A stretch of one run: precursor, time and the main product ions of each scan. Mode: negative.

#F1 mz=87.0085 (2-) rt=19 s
m/z 89.2328/158,87.0086/1000,77.2631/230,77.1248/189,73.5933/173,69.5916/171,67.4531/197,63.7002/148,63.6820/168.

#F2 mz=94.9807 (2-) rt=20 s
m/z 101.0092/9,97.6354/9,94.9807/1000,81.0367/11,79.9571/233,79.8613/10,76.9697/250,73.0584/9,70.9706/9,68.6508/9,67.3852/8,64.2984/10,61.8653/8,60.9964/9,59.7994/9,58.9600/9,55.1022/11.

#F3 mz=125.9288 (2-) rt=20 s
m/z 144.7181/20,132.8051/16,125.9289/1000,121.5637/17,111.5439/16,108.5885/14,88.5071/14,69.9144/14,63.4246/16,59.9733/14,57.9639/13.

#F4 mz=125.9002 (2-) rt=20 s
m/z 125.8999/1000,121.1963/12,94.9850/12,93.1444/12,79.2122/13,53.7652/11,52.2840/10,50.6228/9.

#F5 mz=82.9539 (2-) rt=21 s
m/z 98.5912/6,98.4295/6,94.1488/7,91.4702/5,90.3373/6,82.9539/1000,77.3589/7,73.9265/6,66.9587/37,61.5178/5,56.7479/6,53.3115/5.

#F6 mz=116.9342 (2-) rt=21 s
m/z 99.9258/1000,73.0291/69.

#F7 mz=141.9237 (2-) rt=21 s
m/z 141.9238/378,128.4043/31,124.1287/32,109.9340/728,99.9258/1000,60.0166/38,59.0132/46.

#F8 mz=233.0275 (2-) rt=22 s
m/z 254.2654/22,235.0722/24,233.0278/1000,222.2200/23,176.5348/25,170.4499/22,168.7521/21,168.4903/23,141.0018/99,135.2525/21,110.1344/18,109.5120/19,108.0217/49,91.6329/61,83.0681/17,78.2955/18,74.4561/20,66.8896/19.

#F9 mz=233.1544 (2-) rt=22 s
m/z 233.1547/1000,211.5541/14,186.0002/15,183.8635/13,157.1224/14,155.9885/24,141.0016/64,119.8090/15,112.1089/13,108.7201/13,108.0217/55,107.0916/13,102.5052/13,93.9260/13,85.0041/12,63.3362/11,54.6161/11,51.5126/11.

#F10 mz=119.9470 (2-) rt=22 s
m/z 119.9470/44,91.6319/33,79.9570/139,61.9878/1000.

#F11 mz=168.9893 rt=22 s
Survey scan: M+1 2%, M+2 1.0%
m/z 168.9894/1000,125.0973/141,119.8710/79,59.9114/68.

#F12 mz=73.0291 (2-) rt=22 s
m/z 84.4702/49,81.4157/48,77.3825/56,73.0291/1000,70.9340/50,69.5363/46,66.2774/48,65.9960/47,64.3098/48,59.3967/45,56.8813/50,51.5280/46.

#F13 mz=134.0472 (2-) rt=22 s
m/z 149.9610/23,134.0473/1000,118.8636/20,117.5510/20,115.4743/18,114.6725/20,102.6658/19,86.6727/19,80.4308/18,60.7662/17,51.3889/17.

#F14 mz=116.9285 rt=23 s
m/z 116.9286/1000,99.9258/108,73.0291/8.

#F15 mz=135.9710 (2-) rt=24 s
m/z 135.9710/1000,109.9420/61,105.9603/22,80.9649/66,79.9570/5.

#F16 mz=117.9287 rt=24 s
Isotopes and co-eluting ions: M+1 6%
m/z 117.9287/1000,100.9259/120.

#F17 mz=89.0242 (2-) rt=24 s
m/z 89.0243/1000,81.1050/69,62.5655/62,59.8804/59,53.5532/67.

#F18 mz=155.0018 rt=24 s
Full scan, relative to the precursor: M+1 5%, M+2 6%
m/z 140.0951/271,99.9618/248,94.1109/211,59.0132/1000.

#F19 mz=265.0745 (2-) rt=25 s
m/z 238.9527/66,238.3498/71,233.3734/64,228.1135/62,194.7436/72,193.6012/72,179.3180/75,156.9342/72,150.9701/59,125.3234/67,100.2811/58,99.4921/68,96.9601/506,86.8091/57,65.1340/70,59.7622/65,59.0133/1000,54.1565/57.

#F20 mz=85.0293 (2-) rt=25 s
m/z 92.3038/89,85.0293/1000,76.8677/92,76.3226/92,68.6345/89,63.7224/76,63.5333/94,63.5315/79,60.2506/93,57.5075/80,53.3270/77.

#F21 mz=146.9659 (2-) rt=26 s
m/z 61.9878/1000.

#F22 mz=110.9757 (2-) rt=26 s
m/z 127.2486/9,125.9660/9,121.8853/9,110.9758/1000,100.7353/8,95.9522/14,91.6319/8,91.3558/7,83.8726/8,80.9649/9,79.9570/105,77.8053/8,75.4845/8,63.3509/7,62.7934/8,58.2512/7,55.8643/7,55.3265/8.

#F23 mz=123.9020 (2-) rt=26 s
m/z 123.9021/1000,101.7748/8,81.8365/8,62.7460/7,57.1443/7.

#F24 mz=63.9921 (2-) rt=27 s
m/z 63.9921/1000,63.9620/53.

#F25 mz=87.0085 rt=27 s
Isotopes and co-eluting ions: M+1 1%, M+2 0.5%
m/z 87.0086/1000,84.8360/225,84.0214/211,79.8224/211,69.6355/208,68.1003/240,63.2363/188.

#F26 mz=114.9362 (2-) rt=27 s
m/z 114.9362/1000,97.9313/42,71.0498/8,71.0134/22.

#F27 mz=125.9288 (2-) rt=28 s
m/z 144.5392/22,132.6530/21,125.9289/1000,105.7288/20,90.4184/20,72.7204/15,69.7477/19,65.9939/16,57.2586/16,55.9762/16,53.8205/15,52.7412/15,51.9095/19.

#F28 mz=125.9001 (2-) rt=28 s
m/z 129.6297/18,125.8999/1000,121.6088/14,116.4480/15,112.3285/11,100.5965/13,94.2617/12,84.9967/13,83.4327/14,60.9605/14,53.3292/12,50.9905/12,50.1827/10.

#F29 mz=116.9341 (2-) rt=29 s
m/z 99.9258/1000,73.0291/73.

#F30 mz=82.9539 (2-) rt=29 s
m/z 104.6466/8,93.2430/8,91.6328/9,82.9539/1000,80.0078/7,78.1407/6,70.8096/7,68.6380/7,66.9587/44,66.6585/7,63.2508/6,54.0923/6.

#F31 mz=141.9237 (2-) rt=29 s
m/z 141.9239/366,109.9340/662,99.9258/1000,59.0131/36.

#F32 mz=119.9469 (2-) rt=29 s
m/z 91.6324/40,79.9570/126,61.9878/1000.

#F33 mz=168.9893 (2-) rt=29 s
m/z 189.6777/119,168.9896/1000,155.1260/96,140.6067/101,133.5209/99,131.4411/101,125.6326/114,125.0616/100,108.7576/92,101.7035/98,80.0440/95,74.7284/94,71.5267/78,65.5789/83,63.4183/81.

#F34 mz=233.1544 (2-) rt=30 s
m/z 233.1547/1000,228.6623/26,173.6416/23,155.9888/36,141.0018/41,108.0217/44,98.2653/21,91.6339/38,91.6316/25,82.9289/18,69.0317/18,57.2514/18,51.3419/18.

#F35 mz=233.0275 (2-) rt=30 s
m/z 233.0278/1000,219.0010/24,214.9146/29,207.4095/22,156.0267/20,143.6631/20,141.0016/103,113.9797/18,113.7411/19,110.3689/20,108.0216/45,102.2807/21,101.1638/25,97.4983/19,90.1062/18,79.4531/20,62.5125/19,52.9714/16.

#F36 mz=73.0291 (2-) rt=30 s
m/z 89.6456/70,86.2272/66,73.0292/1000.

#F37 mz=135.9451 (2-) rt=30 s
m/z 135.9452/1000,109.9420/889,105.9605/260,80.9649/691,79.9571/95.

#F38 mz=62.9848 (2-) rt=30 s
m/z 62.9921/336,62.9849/1000.

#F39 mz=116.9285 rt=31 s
m/z 116.9286/1000,99.9258/104,73.0292/6.

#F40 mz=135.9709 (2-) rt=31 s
m/z 135.9711/1000,109.9420/52,105.9605/10,105.7828/5,80.9649/64.

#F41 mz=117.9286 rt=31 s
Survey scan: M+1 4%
m/z 117.9287/1000,100.9259/80.

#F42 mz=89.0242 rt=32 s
m/z 89.0243/1000,75.9446/51,72.9406/62,66.8963/59,64.0739/61,58.9157/49,55.9414/47.

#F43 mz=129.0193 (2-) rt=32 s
m/z 129.0192/139,115.2026/125,100.5456/113,91.6339/344,91.6313/142,89.3758/104,85.0293/1000,67.0018/97,65.9735/95,62.2425/96,56.1378/100,52.6805/91.

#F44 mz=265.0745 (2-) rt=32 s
m/z 237.1090/83,227.0329/88,188.6251/75,185.9305/76,145.9394/74,130.6837/90,122.0440/72,120.6960/70,96.9601/749,86.9155/64,72.7838/80,71.5064/68,64.7702/61,59.7659/61,59.0133/1000,56.1340/66,55.6164/65,53.6395/80.

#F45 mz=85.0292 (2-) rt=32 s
m/z 103.1715/157,94.2457/174,91.6325/199,85.0293/1000,80.5225/178,78.0807/155,76.8140/158,67.4821/177,65.8347/135,64.5752/174,61.7564/150,61.0175/186,60.9424/171,59.9114/152,58.7193/137,52.7716/160,51.4303/140.

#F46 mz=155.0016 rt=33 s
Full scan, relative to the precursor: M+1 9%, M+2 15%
m/z 128.9892/687,124.1037/659,106.9042/645,76.9105/612,74.8978/556,72.9284/606,61.0491/557,59.0134/1000.

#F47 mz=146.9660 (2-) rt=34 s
m/z 61.9878/1000.

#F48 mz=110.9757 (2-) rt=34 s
m/z 110.9758/1000,98.6655/7,95.9521/13,94.0215/10,84.9416/6,79.9571/82,76.8938/8,61.9794/8,61.9643/6,58.9099/8,58.8255/6,50.8071/6.

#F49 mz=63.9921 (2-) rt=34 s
m/z 63.9921/1000,63.9620/44.

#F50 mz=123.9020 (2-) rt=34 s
m/z 134.5464/10,127.3428/10,125.8895/8,123.9021/1000,118.5201/9,117.8020/8,116.8454/10,93.7645/8,91.6335/9,90.4862/8,77.8679/9,76.4136/8,69.7916/9,64.3500/7,62.4721/8,51.3849/9.

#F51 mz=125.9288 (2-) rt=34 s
m/z 143.0334/18,132.4077/19,129.8116/20,125.9289/1000,124.2431/18,91.0131/16,87.1650/16,75.8088/17,61.9079/15,60.5570/14,60.0434/14,59.0391/16,57.7235/15,51.9911/14,50.9944/16.

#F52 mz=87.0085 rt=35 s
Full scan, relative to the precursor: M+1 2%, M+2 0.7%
m/z 87.0085/1000,84.1548/198,71.4874/170,63.1139/148,59.3583/194,57.2330/141,57.1823/147,56.1480/177,50.5802/139.

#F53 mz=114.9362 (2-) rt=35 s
m/z 114.9367/1000,97.9313/36,71.0498/5,71.0134/17.

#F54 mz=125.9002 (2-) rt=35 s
m/z 134.5287/14,134.0497/17,125.8999/1000,104.0757/14,100.6400/15,93.7789/15,93.2279/15,88.0468/13,85.0115/12,82.6830/14,79.9914/13,69.4299/14,67.8114/13,62.9705/13,61.0560/14,51.4779/14,51.2600/14.

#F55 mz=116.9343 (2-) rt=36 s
m/z 99.9258/1000,73.0291/63.

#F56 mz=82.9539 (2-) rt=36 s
m/z 100.2675/8,96.0550/6,88.0566/7,82.9539/1000,69.8826/6,66.9587/27,65.3335/6,61.5285/7,55.9677/6,51.7464/6.

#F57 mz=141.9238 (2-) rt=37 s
m/z 141.9240/337,109.9339/785,99.9258/1000,60.0166/35.

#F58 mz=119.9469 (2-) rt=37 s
m/z 91.6336/44,79.9571/71,61.9879/1000.

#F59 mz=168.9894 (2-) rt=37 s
m/z 189.3876/93,178.8627/97,168.9893/1000,143.2563/105,135.8450/89,125.0974/123,118.3159/106,115.4707/96,79.4702/74,74.8480/92,70.8704/92,69.2329/86,54.5278/71,54.5254/70,53.0773/68,50.7354/74.

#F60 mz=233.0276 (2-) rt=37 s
m/z 233.0276/1000,167.1053/42,149.7297/39,141.2169/37,141.0018/82,108.0217/68,91.6336/71,83.7039/36,69.9142/36,69.7098/32,68.3671/32,64.3909/34,60.4326/28,57.9379/30.

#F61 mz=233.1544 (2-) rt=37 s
m/z 249.0628/19,249.0163/21,237.2365/20,233.1547/1000,179.6629/19,179.6265/20,149.3027/20,141.0018/78,108.0217/85,103.5374/17,100.2298/19,97.6632/17,90.4993/17,85.9407/20,83.3329/17,81.1959/18,64.8268/17,62.7041/19.

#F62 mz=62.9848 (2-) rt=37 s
m/z 62.9921/352,62.9849/1000.

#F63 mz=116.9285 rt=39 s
m/z 116.9286/1000,99.9258/107,73.0291/7.

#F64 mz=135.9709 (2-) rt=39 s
m/z 135.9710/1000,109.9421/56,105.9605/14,98.7520/5,89.7899/6,80.9649/62,79.9571/7,50.1492/6.

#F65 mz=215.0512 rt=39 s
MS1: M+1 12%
m/z 215.0515/1000,143.0104/12,99.0075/12,88.9719/12,82.9368/11,81.8935/13,70.0267/11,52.0475/10,50.9594/9.

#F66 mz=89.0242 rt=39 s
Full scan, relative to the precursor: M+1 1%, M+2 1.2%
m/z 89.0243/1000,74.7593/102,73.7628/84,73.3879/74,70.8347/87,69.8311/78,69.6199/76,63.8916/79,62.2150/70,62.0338/86,61.2714/70,57.8012/72.

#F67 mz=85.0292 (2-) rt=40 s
m/z 104.6488/382,87.0807/438,85.0293/1000,81.9302/417,81.0749/524,80.8881/379,80.7005/411,71.6697/412,63.2653/421,59.0041/378,58.3685/374,58.3152/412.

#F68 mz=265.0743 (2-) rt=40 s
m/z 218.6319/123,216.4858/141,215.2873/131,212.4031/139,145.8249/129,121.9637/117,110.5843/106,104.9679/114,96.9600/759,91.6327/126,74.6067/107,73.8590/127,66.0603/108,63.4555/103,59.0133/1000,58.8664/101,55.7449/117,53.9971/104.

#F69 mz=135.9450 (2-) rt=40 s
m/z 135.9452/1000,109.9420/536,105.9604/295,80.9649/771.

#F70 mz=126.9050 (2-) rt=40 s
m/z 140.8274/31,133.0131/32,126.9051/1000,124.5241/31,117.5532/32,94.1706/32,93.4764/26,93.3976/26,91.6628/30,83.0500/43,81.3903/27,73.5967/31,67.0697/28,66.6471/26,58.4667/29,56.8342/29,55.4590/23.

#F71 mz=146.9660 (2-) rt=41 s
m/z 61.9878/1000.

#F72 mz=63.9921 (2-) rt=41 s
m/z 63.9921/1000,63.9619/36.

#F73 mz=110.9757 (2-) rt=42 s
m/z 128.8707/8,121.4663/6,121.2836/7,110.9758/1000,100.0680/7,96.8004/6,95.9521/15,83.9101/7,80.9650/8,79.9570/71,75.1807/7,72.1565/6,69.4225/6,66.6847/6,65.4541/7,62.1132/7,52.5083/7,51.5851/7.

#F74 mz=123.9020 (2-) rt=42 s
m/z 123.9021/1000,119.3113/14,111.3232/12,104.9257/12,101.1307/13,98.4739/13,91.6343/14,91.5510/13,88.2855/12,80.4500/11,78.9813/11,78.4869/11,65.4915/12,59.9871/11,51.7751/10,50.2926/10.

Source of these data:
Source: Mus musculus
MS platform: Thermo Exactive Plus Orbitrap
Preparation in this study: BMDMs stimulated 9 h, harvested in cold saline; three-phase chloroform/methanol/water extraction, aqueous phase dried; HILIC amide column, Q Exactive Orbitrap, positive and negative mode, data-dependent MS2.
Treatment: LPS
Method: HILIC, negative mode
Material: bone marrow-derived macrophages
Genotype: wild type
Time: 9 h
Study: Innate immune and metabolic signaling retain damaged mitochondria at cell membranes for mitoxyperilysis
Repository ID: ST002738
